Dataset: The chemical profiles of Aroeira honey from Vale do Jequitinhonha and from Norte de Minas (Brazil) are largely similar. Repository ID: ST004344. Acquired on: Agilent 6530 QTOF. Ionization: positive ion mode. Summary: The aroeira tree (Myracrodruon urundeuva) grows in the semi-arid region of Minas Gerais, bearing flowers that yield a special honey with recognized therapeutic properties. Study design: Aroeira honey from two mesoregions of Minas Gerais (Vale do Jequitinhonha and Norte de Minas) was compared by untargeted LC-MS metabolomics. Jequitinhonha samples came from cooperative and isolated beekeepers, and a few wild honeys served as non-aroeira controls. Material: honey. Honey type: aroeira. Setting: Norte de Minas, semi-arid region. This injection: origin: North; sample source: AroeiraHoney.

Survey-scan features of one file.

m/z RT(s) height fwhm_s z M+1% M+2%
282.114 151 2.3e3 8 - - -
186.077 151 1.9e3 12 - - -
421.136 151 1.8e3 4 - - -
1063.335 151 1.8e3 5 1 52 -
116.043 151 1.6e3 9 - - -
111.008 151 1.2e3 7 - - -
523.144 151 1.0e3 3 - - -
674.202 151 1.0e3 5 - - -
138.060 151 9.9e2 4 - - -
157.051 151 1.2e3 11 - - -
245.113 151 1.0e3 3 - - -
666.245 152 4.2e3 8 1 35 -
687.180 152 4.1e3 7 - - -
144.066 152 3.0e3 11 - - -
653.191 152 2.2e3 6 - - -
103.039 152 2.1e3 8 - - -
797.232 152 1.7e3 6 - - -
205.087 152 9.8e2 5 - - -
649.128 152 9.5e2 3 - - -
116.107 152 4.3e3 3 - - -
276.109 152 3.7e3 4 - - -
1319.413 152 2.4e3 4 1 54 44
1001.301 152 1.2e3 6 - - -
828.298 152 1.2e3 7 - - -
1157.360 153 3.1e3 6 1 52 -
102.081 153 1.6e3 3 - - -
330.116 153 1.3e3 4 - - -
1481.466 153 1.3e3 7 1 64 72
100.076 153 1.2e3 3 - - -
1082.329 153 1.1e3 5 - - -
306.119 153 1.1e3 9 - - -
168.067 153 1.0e3 5 - - -
929.278 153 2.3e3 5 1 68 -
145.085 153 1.7e3 2 - - -
371.086 153 1.7e3 7 - - -
264.144 153 1.6e3 7 - - -
320.145 153 1.5e3 6 - - -
1091.330 153 1.4e3 10 2 87 -
487.176 153 1.4e3 7 - - -
1253.385 153 1.1e3 3 2 78 -
428.176 153 1.0e3 5 - - -
522.204 154 3.9e3 5 - - -
338.156 154 2.5e3 3 - - -
767.228 154 2.2e3 8 2 82 -
856.242 154 1.5e3 6 - - -
469.063 154 1.2e3 3 - - -
1172.357 154 1.1e3 6 2 101 -
1177.356 154 1.0e3 6 - - -
185.042 154 3.9e3 4 - - -
622.168 154 3.6e3 4 2 48 -
606.187 154 2.7e3 4 1 57 -
434.121 154 2.1e3 5 - - -
289.055 154 2.1e3 4 - - -
349.105 154 2.0e3 6 - - -
361.079 154 1.9e3 5 - - -
210.076 154 1.8e3 3 - - -
228.087 154 1.6e3 3 - - -
848.757 154 1.5e3 6 - - -
245.064 154 1.5e3 3 - - -
558.089 154 1.4e3 2 - - -
202.108 154 1.3e3 4 - - -
1262.387 154 1.2e3 7 2 87 -
1182.367 154 1.2e3 6 - - -
939.791 154 1.1e3 7 - - -
613.667 154 1.1e3 4 - - -
232.121 155 3.8e3 6 - - -
686.203 155 3.6e3 7 2 61 -
486.182 155 3.3e3 17 - - -
739.158 155 3.2e3 5 - - -
420.163 155 3.1e3 3 - - -
849.263 155 2.8e3 7 - - -
1100.338 155 2.5e3 5 - - -
186.969 155 2.3e3 4 - - -
687.720 155 2.2e3 4 2 69 -
1010.305 155 2.0e3 5 2 66 -
155.023 155 2.0e3 4 - - -
184.072 155 2.0e3 4 - - -
947.281 155 2.0e3 6 - - -
301.137 155 1.8e3 4 - - -
125.070 155 1.7e3 6 - - -
694.191 155 1.6e3 9 - - -
1015.304 155 1.5e3 9 - - -
126.055 155 1.4e3 8 - - -
930.793 155 1.2e3 5 - - -
295.013 155 1.1e3 2 - - -
696.715 155 1.1e3 3 - - -
1011.825 155 1.1e3 5 - - -
921.292 155 1.1e3 8 - - -
1033.302 155 1.1e3 4 - - -
187.077 155 1.0e3 4 - - -
1099.820 155 9.7e2 3 - - -
1019.312 155 2.7e3 7 2 105 -
129.065 155 2.7e3 3 - - -
385.091 155 2.7e3 4 - - -
316.115 155 2.3e3 3 - - -
157.008 155 2.1e3 4 - - -
1175.368 155 2.1e3 8 - - -
460.157 155 2.1e3 3 - - -
1271.390 155 1.9e3 6 - - -
1181.363 155 1.9e3 6 2 83 -
524.210 155 1.6e3 4 - - -
1027.299 155 1.6e3 7 2 78 -
110.047 155 1.6e3 4 - - -
308.132 155 1.4e3 6 - - -
867.242 155 1.3e3 8 - - -
1263.390 155 1.2e3 4 - - -
536.218 155 1.2e3 3 - - -
783.725 156 1.6e3 6 - - -
280.095 156 1.5e3 2 - - -
156.073 156 1.2e3 4 - - -
1352.922 156 1.1e3 5 - - -
659.199 156 9.6e2 8 - - -
677.198 156 9.5e2 3 - - -
769.246 156 3.3e3 7 2 61 -
946.272 156 2.0e3 9 - - -
848.255 156 1.9e3 6 - - -
1100.841 156 1.8e3 6 - - -
849.769 156 1.8e3 5 - - -
1108.330 156 1.4e3 4 2 85 -
929.781 156 1.3e3 7 - - -
1191.874 156 1.1e3 6 - - -
1013.316 157 4.4e3 8 1 51 -
1037.809 157 4.0e3 6 - - -
1030.318 157 2.1e3 5 - - -
1271.897 157 1.9e3 7 - - -
711.196 157 1.1e3 6 - - -
1279.382 157 1.0e3 4 - - -
602.227 157 1.9e3 2 - - -
1281.905 157 1.9e3 4 - - -
1355.429 157 1.3e3 5 - - -
775.219 157 1.3e3 5 - - -
1337.419 157 1.2e3 4 - - -
1035.302 158 1.3e3 4 2 102 -
783.222 158 1.3e3 5 - - -
773.105 158 1.3e3 5 - - -
1176.373 158 1.1e3 8 - - -
1038.307 158 2.9e3 5 1 28 -
285.054 158 1.5e3 2 - - -
1353.431 158 1.4e3 4 - - -
1532.987 158 1.2e3 3 - - -
644.238 159 4.0e3 3 1 26 -
1281.402 159 3.6e3 5 1 37 -
110.071 159 3.5e3 8 - - -
1288.387 159 2.9e3 4 2 107 -
1101.351 159 2.3e3 8 2 113 -
1272.404 159 2.2e3 7 2 95 -
156.076 159 1.6e3 6 - - -
1038.806 159 1.4e3 4 - - -
1022.335 159 1.4e3 4 - - -
1370.416 159 1.2e3 4 - - -
729.200 159 1.2e3 3 - - -
1117.332 159 3.9e3 6 2 113 -
1063.265 159 3.0e3 6 1 53 36
1361.427 159 2.8e3 5 2 94 -
482.185 159 2.0e3 3 - - -
946.775 159 1.8e3 8 - - -
1369.915 159 1.7e3 4 - - -
548.152 159 1.4e3 5 - - -
469.115 159 1.1e3 6 - - -
705.186 160 4.4e3 11 1 34 -
242.944 160 3.8e3 10 - - -
1190.370 160 3.0e3 7 2 113 -
439.055 160 2.9e3 6 - - -
849.272 160 2.6e3 6 2 119 -
871.251 160 2.4e3 3 - - -
511.125 160 1.7e3 7 - - -
1198.358 160 1.6e3 6 2 114 -
241.944 160 1.6e3 13 - - -
282.109 160 1.4e3 9 - - -
622.166 160 1.4e3 8 - - -
1442.449 160 1.0e3 5 - - -
499.071 160 9.9e2 4 - - -
305.082 160 3.6e3 3 - - -
613.164 160 3.5e3 5 - - -
696.210 160 2.8e3 6 - - -
597.187 160 2.7e3 5 2 45 -
414.153 160 2.3e3 3 - - -
321.051 160 2.3e3 13 - - -
280.095 160 2.1e3 3 - - -
172.098 160 2.0e3 3 - - -
204.122 160 1.6e3 8 - - -
526.148 160 1.5e3 9 - - -
549.145 160 1.3e3 6 - - -
396.035 160 1.2e3 16 - - -
354.108 161 3.4e3 7 - - -
938.789 161 3.4e3 10 - - -
508.165 161 2.5e3 4 - - -
761.229 161 2.3e3 3 - - -
513.120 161 2.1e3 3 - - -
901.216 161 1.9e3 7 1 39 -
101.023 161 1.7e3 5 - - -
452.111 161 1.5e3 6 - - -
423.083 161 1.5e3 4 - - -
298.102 161 1.5e3 6 - - -
305.136 161 1.5e3 6 - - -
307.102 161 1.3e3 4 - - -
254.113 161 1.2e3 4 - - -
124.077 161 1.2e3 3 - - -
531.140 161 1.1e3 4 - - -
247.040 161 4.1e3 19 - - -
